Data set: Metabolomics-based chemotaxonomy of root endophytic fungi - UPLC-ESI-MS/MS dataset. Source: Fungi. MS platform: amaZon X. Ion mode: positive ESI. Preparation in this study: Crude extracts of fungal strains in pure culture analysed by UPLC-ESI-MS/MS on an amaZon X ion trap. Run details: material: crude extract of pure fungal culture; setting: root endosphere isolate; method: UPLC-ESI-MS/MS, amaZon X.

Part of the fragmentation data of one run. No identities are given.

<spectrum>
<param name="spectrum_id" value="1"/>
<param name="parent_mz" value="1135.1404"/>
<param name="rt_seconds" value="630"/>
<mzs>589.3175 623.3441 702.4030 722.3783 723.3284 989.6157 1006.5510 1017.6334 1018.6193 1021.6114 1022.5988 1035.6058 1036.5583 1037.5945 1090.6831 1116.7125 1117.6528 1118.6802</mzs>
<intensities>8 8 10 21 9 14 10 17 11 14 8 100 51 16 10 42 24 9</intensities>
</spectrum>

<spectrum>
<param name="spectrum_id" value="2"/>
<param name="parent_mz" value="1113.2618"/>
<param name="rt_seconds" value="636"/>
<mzs>595.3081 682.3560 700.3586 811.4760 812.4131 829.4249 830.4114 909.4958 1076.7390 1077.6991 1094.7866 1095.6915 1096.6331</mzs>
<intensities>3 3 8 4 3 19 7 2 8 6 100 52 16</intensities>
</spectrum>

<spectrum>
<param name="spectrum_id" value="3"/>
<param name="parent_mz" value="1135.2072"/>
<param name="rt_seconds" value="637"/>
<mzs>623.2604 665.3642 702.4250 722.3710 723.3666 988.6235 989.6814 1006.5328 1017.6026 1018.5696 1021.5603 1022.6594 1035.6376 1036.6021 1037.5449 1098.7100 1116.6671 1117.6946</mzs>
<intensities>9 11 7 30 9 8 9 15 18 14 10 9 100 56 17 6 41 24</intensities>
</spectrum>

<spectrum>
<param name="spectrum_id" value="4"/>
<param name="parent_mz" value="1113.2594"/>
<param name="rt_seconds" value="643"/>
<mzs>595.2939 682.3745 700.3958 701.3615 793.4511 811.4232 829.4232 830.4246 831.4538 908.5233 1076.7219 1077.6799 1092.9783 1094.7773 1095.6338 1096.6199</mzs>
<intensities>3 4 8 3 3 5 23 7 2 5 7 7 2 100 68 19</intensities>
</spectrum>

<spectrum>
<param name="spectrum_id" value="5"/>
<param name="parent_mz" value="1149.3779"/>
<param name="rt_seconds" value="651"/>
<mzs>623.2698 679.3055 702.4246 736.3983 737.3514 902.6080 930.5952 1002.5820 1017.5724 1018.5829 1019.6002 1020.5722 1035.6370 1036.5654 1037.5914 1118.6918 1130.7317 1131.6816</mzs>
<intensities>8 6 5 20 7 6 5 5 16 9 5 12 100 60 16 7 36 19</intensities>
</spectrum>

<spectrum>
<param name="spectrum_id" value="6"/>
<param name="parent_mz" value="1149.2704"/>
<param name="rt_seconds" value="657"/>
<mzs>623.3768 679.3451 702.4682 736.3993 737.4125 989.6702 1002.6027 1017.6247 1018.5502 1020.5569 1021.6227 1035.6448 1036.5991 1037.5713 1104.6753 1130.7074 1131.7225 1132.6647</mzs>
<intensities>8 7 6 25 9 8 7 26 12 15 7 100 69 14 7 45 23 7</intensities>
</spectrum>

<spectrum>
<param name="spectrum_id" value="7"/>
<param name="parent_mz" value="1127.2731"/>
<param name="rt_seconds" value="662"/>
<mzs>595.2388 696.3837 714.4375 715.3914 807.4368 825.4695 826.5358 843.4576 844.4208 908.5915 1090.7227 1091.6561 1108.7557 1109.6647 1110.6465</mzs>
<intensities>3 4 8 3 3 4 4 25 9 4 8 5 100 63 19</intensities>
</spectrum>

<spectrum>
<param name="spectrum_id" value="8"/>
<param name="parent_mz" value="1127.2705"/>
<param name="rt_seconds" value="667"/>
<mzs>696.4390 714.4014 715.3666 825.4333 826.4651 843.4575 844.4636 908.4892 1090.7065 1091.6868 1108.7527 1109.6638 1110.6490</mzs>
<intensities>3 7 3 5 3 25 8 5 10 5 100 65 18</intensities>
</spectrum>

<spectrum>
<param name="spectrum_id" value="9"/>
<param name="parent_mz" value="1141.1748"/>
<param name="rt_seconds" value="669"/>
<mzs>609.3328 710.4760 728.4066 729.4728 821.4494 822.5405 839.5551 840.4753 857.5161 858.4489 922.5720 923.6541 1104.8042 1105.8542 1122.8234 1123.1066 1123.6484 1124.6403</mzs>
<intensities>3 4 10 4 2 2 4 2 24 9 4 3 8 8 100 12 60 17</intensities>
</spectrum>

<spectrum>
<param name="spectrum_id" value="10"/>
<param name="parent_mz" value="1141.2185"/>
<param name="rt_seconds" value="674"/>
<mzs>710.4960 728.4288 729.4014 821.4293 822.5400 839.4445 857.4865 858.5193 922.3558 922.6463 923.5845 1104.8311 1105.8529 1122.8335 1123.6958 1124.6667</mzs>
<intensities>5 10 3 2 3 3 26 8 2 3 3 9 7 100 55 16</intensities>
</spectrum>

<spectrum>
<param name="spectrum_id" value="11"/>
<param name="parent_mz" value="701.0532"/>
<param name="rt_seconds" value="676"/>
<mzs>282.1116 442.0353 503.1275 664.5816 665.5433 666.5662 682.5999 683.5974 684.5220</mzs>
<intensities>2 3 2 14 6 3 100 47 8</intensities>
</spectrum>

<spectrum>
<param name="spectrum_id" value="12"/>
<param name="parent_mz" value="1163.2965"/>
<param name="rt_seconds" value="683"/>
<mzs>693.4683 716.4509 736.4334 750.3491 921.5128 1003.6824 1031.5449 1032.6042 1034.5894 1035.6533 1049.6472 1050.6094 1051.6455 1118.7112 1132.6965 1144.7507 1145.7043 1146.6184</mzs>
<intensities>8 9 6 14 5 9 11 10 13 7 100 81 16 9 6 54 16 7</intensities>
</spectrum>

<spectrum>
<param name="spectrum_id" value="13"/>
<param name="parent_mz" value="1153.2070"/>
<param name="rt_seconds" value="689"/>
<mzs>621.2960 696.3180 714.4078 808.5076 825.4875 826.4767 843.4532 844.4451 934.5458 1116.8113 1117.7655 1134.8022 1135.7120 1136.6447 1148.6542 1149.6884 1150.6898 1151.7006</mzs>
<intensities>3 3 5 2 3 2 19 6 5 7 6 100 66 12 6 8 13 3</intensities>
</spectrum>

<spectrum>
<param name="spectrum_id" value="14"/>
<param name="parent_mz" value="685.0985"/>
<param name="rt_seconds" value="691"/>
<mzs>282.0759 630.5435 648.5790 649.5209 666.6415 667.6169 668.6036</mzs>
<intensities>3 4 6 5 100 50 10</intensities>
</spectrum>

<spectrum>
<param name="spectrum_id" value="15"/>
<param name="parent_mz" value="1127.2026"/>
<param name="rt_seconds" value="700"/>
<mzs>595.3003 696.4192 714.3809 715.3732 807.4495 825.4789 826.4553 843.4359 844.5054 908.5177 909.5522 977.5723 1090.7207 1091.7478 1092.7567 1108.7523 1109.6306 1110.6179</mzs>
<intensities>3 3 10 3 2 4 2 22 7 6 3 2 9 7 3 100 59 13</intensities>
</spectrum>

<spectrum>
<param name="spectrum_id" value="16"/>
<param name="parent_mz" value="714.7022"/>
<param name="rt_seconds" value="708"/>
<mzs>267.8658 405.0217 407.4622 421.0762 435.9650 449.1790 543.3396 547.3528 640.2069 640.4353 641.3314 642.2530 695.4830 696.0237 696.3828 696.9796 697.3735 698.4217</mzs>
<intensities>4 6 12 5 4 5 4 5 8 7 11 9 8 9 100 6 21 10</intensities>
</spectrum>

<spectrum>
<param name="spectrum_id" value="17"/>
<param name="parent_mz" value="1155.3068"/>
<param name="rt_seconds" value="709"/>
<mzs>623.3239 696.3835 697.4015 714.3612 736.4019 807.4791 808.4595 825.4487 826.4111 843.4470 844.4348 936.5762 1118.7646 1119.7441 1120.8047 1136.8082 1137.7494 1138.7087</mzs>
<intensities>6 8 3 7 4 6 3 6 3 22 7 7 13 8 3 100 68 16</intensities>
</spectrum>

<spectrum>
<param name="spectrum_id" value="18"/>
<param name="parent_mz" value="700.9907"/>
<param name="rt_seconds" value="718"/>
<mzs>282.2045 635.5901 646.5350 664.5927 665.5594 682.6412 683.5709 684.6075</mzs>
<intensities>2 3 5 15 8 100 45 10</intensities>
</spectrum>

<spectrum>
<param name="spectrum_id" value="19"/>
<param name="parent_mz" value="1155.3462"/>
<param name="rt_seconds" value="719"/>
<mzs>623.3233 696.3567 714.3105 715.4256 736.4634 808.4150 825.3727 826.4692 843.4459 844.4565 936.5645 937.5452 1118.7065 1119.7213 1120.7625 1136.7574 1137.7048 1138.7260</mzs>
<intensities>3 6 6 4 4 3 5 3 11 4 4 4 9 7 3 100 44 10</intensities>
</spectrum>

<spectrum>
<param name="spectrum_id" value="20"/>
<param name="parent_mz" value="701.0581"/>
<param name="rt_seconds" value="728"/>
<mzs>282.1038 634.4882 646.6312 664.6082 665.6267 666.5792 682.6181 683.5681 684.6283</mzs>
<intensities>3 2 4 15 7 2 100 42 10</intensities>
</spectrum>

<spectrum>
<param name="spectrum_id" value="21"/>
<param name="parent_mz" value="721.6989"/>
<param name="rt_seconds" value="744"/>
<mzs>272.2407 316.9907 391.3031 396.9918 398.1048 399.0880 465.1875 620.5092 641.2104 661.4099 673.3973 677.1470 684.6510 688.2414 702.2341 702.6097 704.2451 705.3092</mzs>
<intensities>9 11 12 100 40 15 23 9 13 13 13 10 10 12 11 24 15 23</intensities>
</spectrum>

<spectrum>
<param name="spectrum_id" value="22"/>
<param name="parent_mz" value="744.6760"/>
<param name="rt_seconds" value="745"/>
<mzs>344.9617 410.9785 460.9123 463.2062 489.0961 489.3311 490.1970 491.1156 571.4606 574.3297 602.5027 615.0555 621.3679 681.5844 699.1552 700.5328 708.4666 726.6786</mzs>
<intensities>39 61 40 100 80 52 42 28 32 32 30 35 31 41 29 52 35 55</intensities>
</spectrum>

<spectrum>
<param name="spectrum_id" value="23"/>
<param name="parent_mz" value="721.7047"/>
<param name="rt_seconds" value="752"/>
<mzs>397.0408 398.1009 402.9904 418.9632 421.0932 426.1732 474.3348 554.2721 637.3290 640.3583 641.0378 684.3657 690.4283 691.2996 692.6157 702.4736 703.4473 704.3128</mzs>
<intensities>100 24 15 24 15 21 14 16 14 30 13 13 17 21 13 30 27 12</intensities>
</spectrum>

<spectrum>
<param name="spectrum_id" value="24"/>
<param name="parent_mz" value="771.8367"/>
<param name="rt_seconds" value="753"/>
<mzs>405.0529 422.4008 434.0093 475.0224 483.2095 489.2241 490.2276 491.2649 514.3707 515.2491 517.1531 599.3517 601.3397 645.3197 681.1783 683.3967 752.3032 752.6345</mzs>
<intensities>25 39 22 16 26 34 68 35 20 55 59 100 26 52 27 16 17 19</intensities>
</spectrum>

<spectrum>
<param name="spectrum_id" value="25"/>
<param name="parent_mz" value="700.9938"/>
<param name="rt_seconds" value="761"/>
<mzs>282.1127 646.7046 647.6821 664.6003 665.5771 682.6599 683.5665 684.6058</mzs>
<intensities>4 4 2 18 5 100 44 13</intensities>
</spectrum>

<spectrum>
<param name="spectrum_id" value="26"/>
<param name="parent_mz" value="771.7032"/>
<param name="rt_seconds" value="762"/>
<mzs>283.0523 343.1157 433.1773 454.3341 456.2127 489.1386 515.2043 516.2877 522.1469 590.4945 601.4253 681.3839 699.3705 752.2413 752.5123 753.6909 754.7083 755.5186</mzs>
<intensities>91 28 49 27 39 28 76 76 39 26 42 34 33 85 100 55 68 26</intensities>
</spectrum>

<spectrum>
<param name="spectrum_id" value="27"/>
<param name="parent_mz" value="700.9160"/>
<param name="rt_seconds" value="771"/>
<mzs>282.1709 646.5474 664.5899 665.6162 682.6456 683.5797 684.5647</mzs>
<intensities>3 2 15 9 100 44 11</intensities>
</spectrum>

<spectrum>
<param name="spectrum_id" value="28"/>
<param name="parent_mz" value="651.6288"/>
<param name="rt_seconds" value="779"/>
<mzs>319.0585 333.1549 351.1456 352.0942 359.0973 369.0866 377.1340 378.0325 395.1176 396.2173 449.1165 453.0303 481.1149 615.3557 633.2955 633.4995 634.4066 634.6465</mzs>
<intensities>9 13 100 28 14 48 87 15 14 9 9 9 11 8 44 20 25 11</intensities>
</spectrum>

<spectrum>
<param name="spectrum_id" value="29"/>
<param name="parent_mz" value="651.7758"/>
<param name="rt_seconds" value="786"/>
<mzs>193.9593 313.0845 335.9592 349.0843 351.1350 352.1370 377.0894 378.1096 464.2093 501.3063 533.2425 548.1469 567.8964 568.9591 633.2402 633.5110 634.3472 634.5582</mzs>
<intensities>46 50 34 14 100 57 62 40 36 31 28 26 20 15 15 14 20 38</intensities>
</spectrum>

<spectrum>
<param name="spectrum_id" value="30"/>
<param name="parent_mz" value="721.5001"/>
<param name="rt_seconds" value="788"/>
<mzs>337.1783 397.1297 398.0495 449.0843 463.9291 465.1482 466.1163 548.2111 579.0533 582.3340 601.4203 629.1487 633.1783 674.3654 690.4285 701.5212 702.5339 719.4682</mzs>
<intensities>17 100 16 15 16 21 23 20 38 18 15 19 22 14 17 16 32 48</intensities>
</spectrum>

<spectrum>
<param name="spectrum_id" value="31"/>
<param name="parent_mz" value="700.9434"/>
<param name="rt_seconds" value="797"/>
<mzs>282.2122 312.0848 322.1657 357.1135 418.9877 545.2746 634.5115 638.5228 646.5882 647.6301 664.5191 665.4722 666.6802 681.6693 682.6031 683.5739 684.5214 684.7206</mzs>
<intensities>4 2 3 2 3 3 3 3 5 6 13 9 5 2 100 55 7 4</intensities>
</spectrum>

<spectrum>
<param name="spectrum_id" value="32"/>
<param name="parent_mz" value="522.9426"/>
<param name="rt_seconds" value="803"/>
<mzs>268.1586 270.1941 271.0591 271.2879 272.0213 296.2785 298.1986 299.0552 299.2831 311.1822 312.1463 313.0244 479.2720 505.1475 506.2211</mzs>
<intensities>8 100 8 4 2 14 99 27 4 3 3 3 5 3 4</intensities>
</spectrum>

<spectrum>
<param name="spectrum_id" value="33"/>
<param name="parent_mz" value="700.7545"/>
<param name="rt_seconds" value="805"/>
<mzs>282.2118 337.9594 384.0272 643.4592 664.2488 664.5627 665.6100 681.3997 682.5908 683.5788 684.6367</mzs>
<intensities>3 2 3 2 2 12 4 3 100 37 4</intensities>
</spectrum>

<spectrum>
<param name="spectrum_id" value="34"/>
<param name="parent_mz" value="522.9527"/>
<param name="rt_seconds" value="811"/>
<mzs>240.0533 270.1649 296.2092 298.2325 299.1829 395.0527 474.1467 478.1468 503.1782</mzs>
<intensities>14 41 15 100 10 4 7 10 8</intensities>
</spectrum>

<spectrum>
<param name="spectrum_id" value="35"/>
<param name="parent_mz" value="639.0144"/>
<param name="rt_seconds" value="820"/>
<mzs>219.1780 252.1469 283.1199 311.1030 325.8972 328.9919 342.9291 356.2716 392.2402 448.9933 456.2093 465.0527 491.3033 513.0847 519.3060 521.2419 592.6803 622.5085</mzs>
<intensities>51 28 100 25 28 37 22 26 18 17 17 20 30 64 20 36 20 66</intensities>
</spectrum>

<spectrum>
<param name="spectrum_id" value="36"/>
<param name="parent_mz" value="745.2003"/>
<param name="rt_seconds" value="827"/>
<mzs>317.0739 341.1580 463.0419 464.0712 489.1122 490.2260 602.4402 608.1504 664.3994 664.9640 665.3468 667.1808 685.4916 699.2706 699.4434 701.2845 729.5107 743.3308</mzs>
<intensities>18 24 94 36 17 30 26 25 100 22 65 36 16 27 52 21 17 28</intensities>
</spectrum>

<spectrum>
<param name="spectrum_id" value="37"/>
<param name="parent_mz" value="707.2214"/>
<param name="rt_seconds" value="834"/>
<mzs>282.9432 311.0795 336.6992 452.0876 467.0843 587.2778 607.2844 608.4526 623.1785 625.3015 625.9968 626.2764 627.1147 633.4034 647.3967 663.3077 690.4459 705.4101</mzs>
<intensities>11 11 14 11 11 17 40 14 17 20 19 97 29 10 10 99 10 100</intensities>
</spectrum>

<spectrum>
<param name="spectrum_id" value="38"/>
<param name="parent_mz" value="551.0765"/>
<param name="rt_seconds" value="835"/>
<mzs>253.0224 283.1497 284.8401 296.2017 297.0014 298.2137 299.2318 300.1149 339.0223 357.3343 421.9597 449.9593 461.2467 473.2399 535.1716</mzs>
<intensities>13 11 4 22 15 100 28 7 9 12 7 11 12 4 8</intensities>
</spectrum>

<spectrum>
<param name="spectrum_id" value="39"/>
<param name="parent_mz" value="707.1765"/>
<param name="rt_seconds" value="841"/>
<mzs>255.2095 283.1407 367.0553 392.9906 495.1470 544.3342 550.4005 607.2909 618.5255 623.4077 624.1186 625.8502 626.3579 628.2719 643.4283 663.4052 705.2782 705.5033</mzs>
<intensities>24 10 14 14 11 8 12 23 9 28 41 15 14 13 16 100 37 40</intensities>
</spectrum>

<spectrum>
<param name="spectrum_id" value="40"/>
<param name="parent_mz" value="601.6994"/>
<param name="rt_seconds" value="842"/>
<mzs>192.9905 282.1781 304.8659 313.1158 386.9590 396.0535 472.9591 504.2454 543.2721 555.3074 563.9597 564.4911 582.4684 583.0904 583.4622 584.3656 585.2838 585.5664</mzs>
<intensities>9 22 11 14 10 10 15 23 40 17 14 13 100 9 85 29 34 9</intensities>
</spectrum>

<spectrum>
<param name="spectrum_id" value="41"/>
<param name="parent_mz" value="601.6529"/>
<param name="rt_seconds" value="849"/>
<mzs>210.2080 218.8967 321.0532 323.9669 350.0217 353.3030 414.9896 461.1783 483.0218 487.2373 521.2091 542.2710 582.3556 582.5065 583.3391 584.5486</mzs>
<intensities>10 12 28 36 25 5 11 18 33 100 37 6 52 17 72 4</intensities>
</spectrum>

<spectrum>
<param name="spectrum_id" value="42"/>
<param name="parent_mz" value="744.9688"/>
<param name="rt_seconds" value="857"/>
<mzs>356.1469 427.3344 446.0843 463.0765 464.1433 465.0944 483.9905 489.1170 545.3972 547.0322 571.2804 574.3368 607.4288 663.2853 664.5031 665.4648 701.3970 703.2092</mzs>
<intensities>21 23 30 81 55 29 31 47 20 40 19 21 30 30 100 31 17 36</intensities>
</spectrum>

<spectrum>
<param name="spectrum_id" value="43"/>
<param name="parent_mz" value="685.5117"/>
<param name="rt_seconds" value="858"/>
<mzs>374.9282 402.2451 405.0888 427.1635 493.1873 515.1511 603.2990 616.3516 617.5200 624.4595 641.3777 648.5648 654.3032 666.6270 667.2997 667.6114 668.3046 683.5621</mzs>
<intensities>13 14 24 19 13 15 10 26 23 11 15 28 11 100 12 67 16 34</intensities>
</spectrum>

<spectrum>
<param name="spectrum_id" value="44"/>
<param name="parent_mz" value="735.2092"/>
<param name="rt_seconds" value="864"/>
<mzs>385.1216 386.1490 501.1766 502.2112 503.1849 517.1636 518.2426 519.1956 520.1735 521.2457 533.2224 534.2063 635.3538 652.3258 653.3231 654.3116 655.3220 731.5067</mzs>
<intensities>20 4 72 20 3 8 5 42 22 3 3 3 3 4 100 39 7 4</intensities>
</spectrum>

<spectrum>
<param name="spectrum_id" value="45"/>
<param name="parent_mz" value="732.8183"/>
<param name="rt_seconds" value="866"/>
<mzs>385.1625 386.0935 501.2052 502.2117 515.2226 516.1686 517.2073 518.2576 518.7797 519.2073 520.1504 533.1154 635.3387 652.5235 653.3333 654.2805</mzs>
<intensities>22 5 76 20 2 3 7 6 3 57 9 5 2 4 100 22</intensities>
</spectrum>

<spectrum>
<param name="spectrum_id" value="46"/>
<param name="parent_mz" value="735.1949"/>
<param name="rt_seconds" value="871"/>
<mzs>382.9592 384.9992 385.9619 386.1526 489.7776 501.1564 502.0980 518.3416 519.9570 520.2205 534.0536 590.2946 626.0219 647.3969 654.3272 655.2259 701.3655 733.4467</mzs>
<intensities>7 38 10 8 10 35 27 12 5 22 6 10 7 11 100 15 6 29</intensities>
</spectrum>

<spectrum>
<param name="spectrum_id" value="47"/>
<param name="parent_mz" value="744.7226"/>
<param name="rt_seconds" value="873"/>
<mzs>607.2825 608.2968 609.2843 663.3838 664.3276 665.3640 666.3630</mzs>
<intensities>11 6 2 100 41 8 3</intensities>
</spectrum>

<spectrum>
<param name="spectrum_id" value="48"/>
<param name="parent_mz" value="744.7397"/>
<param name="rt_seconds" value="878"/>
<mzs>607.3058 608.3217 662.8427 663.3719 664.3085 665.4159 666.3809 676.1647</mzs>
<intensities>21 10 3 100 51 7 2 2</intensities>
</spectrum>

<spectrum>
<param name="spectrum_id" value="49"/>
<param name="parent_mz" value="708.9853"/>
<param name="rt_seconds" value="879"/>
<mzs>551.2584 552.3438 607.3691 608.3395 609.3368 663.4185 664.3243 665.3817</mzs>
<intensities>3 2 30 17 4 100 50 5</intensities>
</spectrum>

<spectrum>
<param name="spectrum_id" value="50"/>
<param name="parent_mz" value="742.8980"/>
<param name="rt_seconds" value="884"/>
<mzs>607.3116 608.0411 608.3030 663.3762 664.3425 665.3290</mzs>
<intensities>15 3 4 100 41 5</intensities>
</spectrum>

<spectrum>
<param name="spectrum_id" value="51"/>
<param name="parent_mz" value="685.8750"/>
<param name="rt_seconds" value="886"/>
<mzs>196.0888 264.0531 315.0842 429.9279 521.2096 545.3656 596.2723 597.2712 625.7474 640.3030 649.6456 652.5199 655.4597 665.7410 666.3750 666.7113 667.3339 668.4274</mzs>
<intensities>33 80 55 55 50 84 36 40 62 47 100 30 69 28 36 48 45 36</intensities>
</spectrum>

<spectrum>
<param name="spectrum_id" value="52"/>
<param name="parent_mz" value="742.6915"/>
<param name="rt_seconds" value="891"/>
<mzs>607.2969 608.3140 663.3754 664.3224</mzs>
<intensities>16 8 100 33</intensities>
</spectrum>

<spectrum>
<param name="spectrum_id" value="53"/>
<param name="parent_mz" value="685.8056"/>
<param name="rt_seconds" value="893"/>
<mzs>341.0944 347.1155 430.9904 473.1782 474.3966 515.2220 563.3342 603.0854 605.2410 607.3031 617.5631 619.1472 640.3025 641.2717 641.4943 666.4269 667.4205 667.8262</mzs>
<intensities>58 27 28 33 34 78 50 18 21 42 49 39 18 15 24 100 72 39</intensities>
</spectrum>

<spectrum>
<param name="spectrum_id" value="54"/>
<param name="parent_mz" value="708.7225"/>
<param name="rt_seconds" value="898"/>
<mzs>551.1780 552.1423 553.1962 607.3187 608.2814 609.3103 641.5462 647.4246 662.7925 663.4006 664.3480 665.3260</mzs>
<intensities>4 3 3 31 21 3 4 2 4 100 38 6</intensities>
</spectrum>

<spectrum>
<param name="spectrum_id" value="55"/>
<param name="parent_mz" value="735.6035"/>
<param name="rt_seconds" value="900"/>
<mzs>259.2405 455.9973 456.1769 457.1117 474.1971 478.1937 574.3389 608.2719 609.3344 634.0844 653.3104 654.2112 655.3149 688.3359 698.3264 718.5818 721.4904 733.4429</mzs>
<intensities>24 29 16 26 46 36 17 24 18 17 25 79 43 26 24 20 26 100</intensities>
</spectrum>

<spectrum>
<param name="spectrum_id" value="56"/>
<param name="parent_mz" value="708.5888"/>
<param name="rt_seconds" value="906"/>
<mzs>549.1449 552.2407 607.2465 608.3524 609.2322 641.4200 663.3513 664.3322 665.1247</mzs>
<intensities>4 2 24 19 3 8 100 29 2</intensities>
</spectrum>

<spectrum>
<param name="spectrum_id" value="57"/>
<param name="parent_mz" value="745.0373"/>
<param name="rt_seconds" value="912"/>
<mzs>361.0844 463.1172 603.2096 607.3300 608.3167 609.3569 610.3655 661.3971 663.3655 664.3482 665.3679 666.1884 667.3516 727.4437 743.5095</mzs>
<intensities>3 10 3 19 15 2 3 3 96 100 26 5 11 3 6</intensities>
</spectrum>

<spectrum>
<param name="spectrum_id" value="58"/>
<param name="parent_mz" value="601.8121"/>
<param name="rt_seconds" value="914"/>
<mzs>222.9906 237.0841 254.0531 291.1467 311.2726 348.9345 349.8867 350.0222 458.1480 459.2939 477.2408 545.2095 546.1451 584.5282</mzs>
<intensities>4 6 4 8 14 100 12 10 3 12 12 13 3 3</intensities>
</spectrum>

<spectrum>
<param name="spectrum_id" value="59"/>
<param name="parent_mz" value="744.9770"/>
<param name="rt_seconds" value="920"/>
<mzs>318.1783 445.0534 446.0217 495.1158 529.1466 571.2743 593.2407 607.2407 608.1975 610.0842 612.4285 621.3343 650.9281 662.6783 663.3344 664.3463 665.3019 713.4911</mzs>
<intensities>3 6 3 4 3 3 3 3 10 3 4 3 6 5 17 100 13 5</intensities>
</spectrum>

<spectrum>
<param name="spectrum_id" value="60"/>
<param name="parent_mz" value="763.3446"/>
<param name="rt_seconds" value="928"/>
<mzs>413.1378 414.1133 414.8977 433.9504 529.1462 529.3488 530.0046 530.2288 531.1622 546.0051 547.2348 548.2513 549.2583 681.1578 681.4125 682.0187 682.3798 683.3454</mzs>
<intensities>29 20 9 9 33 24 42 23 24 10 51 59 11 21 20 30 100 12</intensities>
</spectrum>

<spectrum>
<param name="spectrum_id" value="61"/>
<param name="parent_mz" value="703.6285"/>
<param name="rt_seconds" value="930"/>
<mzs>254.1779 274.9906 303.9609 351.1156 353.1158 408.1261 419.1609 430.2097 437.3357 475.2901 533.0535 569.1475 569.3845 656.3969 684.4908 686.3922 687.3981 701.4620</mzs>
<intensities>69 44 41 60 50 54 44 100 50 44 45 55 74 93 66 63 75 49</intensities>
</spectrum>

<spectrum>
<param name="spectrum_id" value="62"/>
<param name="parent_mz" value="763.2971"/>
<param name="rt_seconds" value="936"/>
<mzs>413.8366 443.1159 451.1474 505.9906 530.0532 543.3026 546.4279 548.2324 591.4911 625.3656 664.4558 681.9313 682.2223 719.4280 719.7758 742.7520 746.5845 761.6473</mzs>
<intensities>40 30 87 46 45 30 93 100 31 37 87 81 35 31 40 32 27 54</intensities>
</spectrum>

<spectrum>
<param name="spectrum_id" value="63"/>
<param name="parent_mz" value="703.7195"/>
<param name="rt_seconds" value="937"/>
<mzs>301.0536 351.9920 377.0530 392.1157 426.1155 459.0847 492.2094 520.2626 531.2090 569.4596 576.5223 621.3557 630.3345 636.2848 646.3660 673.3972 686.1485 686.4954</mzs>
<intensities>73 64 61 89 65 69 100 85 59 55 58 100 73 86 69 86 97 88</intensities>
</spectrum>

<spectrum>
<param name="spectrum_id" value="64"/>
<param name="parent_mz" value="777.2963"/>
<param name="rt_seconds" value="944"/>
<mzs>359.0217 364.0448 386.2402 420.9751 559.2444 598.2413 619.2160 663.4192 693.4905 695.2086 695.7889 696.8845 707.6782 709.3032 712.3677 734.5540 759.3967 760.4301</mzs>
<intensities>38 59 26 67 35 40 27 40 100 37 50 57 36 84 25 42 39 45</intensities>
</spectrum>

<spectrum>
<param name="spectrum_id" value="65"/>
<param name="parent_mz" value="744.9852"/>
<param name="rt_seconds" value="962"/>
<mzs>396.9592 403.0220 463.0784 515.1160 551.1785 552.0217 605.5544 661.3787 662.6804 663.2479 663.4374 664.1392 664.4395 665.3267 666.3340 725.2410 727.3387 743.2810</mzs>
<intensities>13 12 12 15 11 13 8 11 10 22 32 31 100 48 11 17 23 10</intensities>
</spectrum>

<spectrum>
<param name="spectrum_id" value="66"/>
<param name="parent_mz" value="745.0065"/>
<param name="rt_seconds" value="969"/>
<mzs>459.0843 462.9592 518.6818 571.3979 587.2112 607.1807 608.5253 629.3658 664.2910 664.4681 665.3412 665.5289 666.2092 683.3341 710.5576 726.8967 728.3658 743.1472</mzs>
<intensities>14 14 20 11 11 43 13 10 100 51 12 22 17 12 17 14 11 12</intensities>
</spectrum>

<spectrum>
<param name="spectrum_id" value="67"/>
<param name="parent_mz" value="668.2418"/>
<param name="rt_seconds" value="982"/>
<mzs>256.0836 286.9281 299.0218 311.2091 423.1237 427.1783 477.9908 485.2750 586.3621 587.1183 587.4080 598.1776 601.2094 610.4278 618.4306 652.8035 666.3497 666.5560</mzs>
<intensities>11 12 16 15 15 15 26 11 18 10 100 13 17 9 12 9 16 8</intensities>
</spectrum>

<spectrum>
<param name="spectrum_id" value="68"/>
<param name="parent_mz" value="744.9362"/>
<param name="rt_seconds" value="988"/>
<mzs>335.8342 355.0543 425.0221 459.0219 463.0733 464.3037 481.0536 543.4281 608.0883 608.3606 609.3650 661.7125 663.2186 663.4039 664.4284 665.2611 665.5457 683.6465</mzs>
<intensities>7 6 10 10 7 18 6 11 24 20 6 6 15 30 100 12 9 7</intensities>
</spectrum>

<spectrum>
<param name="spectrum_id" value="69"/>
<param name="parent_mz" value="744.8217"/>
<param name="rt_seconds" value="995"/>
<mzs>336.9907 463.0783 477.7421 494.9907 523.2095 551.0848 575.3658 592.2722 607.3344 608.1979 661.2728 663.2646 663.8044 664.3738 665.2388 665.4301 666.1779 700.2831</mzs>
<intensities>6 4 14 10 4 4 6 5 5 12 6 14 5 100 6 26 4 5</intensities>
</spectrum>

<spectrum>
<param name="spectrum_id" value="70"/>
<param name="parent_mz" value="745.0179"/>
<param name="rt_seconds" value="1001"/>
<mzs>489.2428 507.2446 516.1473 554.2107 603.1583 607.2235 608.3228 613.2226 619.2097 637.4913 663.6358 664.3799 665.3676 666.2574 667.3657 697.4888 699.3990 743.4235</mzs>
<intensities>7 9 7 7 6 8 7 11 9 9 9 100 35 7 6 17 12 6</intensities>
</spectrum>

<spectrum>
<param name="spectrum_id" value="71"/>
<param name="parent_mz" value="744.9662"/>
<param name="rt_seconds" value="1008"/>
<mzs>303.9593 355.0844 463.0769 464.1469 465.1157 547.1467 573.2974 604.3802 608.3591 609.2886 637.5530 659.3297 663.1303 663.5909 664.4355 665.2711 677.3349 727.4612</mzs>
<intensities>21 19 35 19 22 29 29 24 29 32 21 24 16 21 100 17 16 16</intensities>
</spectrum>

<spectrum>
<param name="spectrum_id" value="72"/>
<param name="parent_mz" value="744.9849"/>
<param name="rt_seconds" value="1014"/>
<mzs>348.9905 354.9618 463.0658 464.1028 464.9814 551.1161 607.1781 608.3420 614.3978 629.4605 661.1995 663.2692 664.3846 665.4012 688.3987 699.3349 699.5588 712.5237</mzs>
<intensities>26 29 100 47 29 24 24 30 23 29 28 45 61 23 29 27 32 43</intensities>
</spectrum>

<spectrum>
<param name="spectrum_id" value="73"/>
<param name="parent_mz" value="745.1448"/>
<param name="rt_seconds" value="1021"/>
<mzs>278.0219 381.2450 397.1151 398.1790 444.9293 463.0519 465.0222 489.2004 520.0838 547.1677 635.1469 663.3389 664.1812 665.2127 699.3029 726.4592 727.4147 743.5146</mzs>
<intensities>23 9 8 9 7 100 7 11 7 14 8 14 22 12 16 9 18 12</intensities>
</spectrum>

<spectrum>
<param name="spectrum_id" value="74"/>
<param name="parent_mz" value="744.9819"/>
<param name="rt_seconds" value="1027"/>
<mzs>296.8969 437.1472 445.0528 462.0598 463.0649 464.0631 489.2079 519.9918 549.4594 604.4603 605.5527 607.2097 655.3114 662.8661 664.2597 665.4594 699.1154 701.5100</mzs>
<intensities>65 35 54 36 93 85 80 100 46 67 34 34 59 34 59 56 36 47</intensities>
</spectrum>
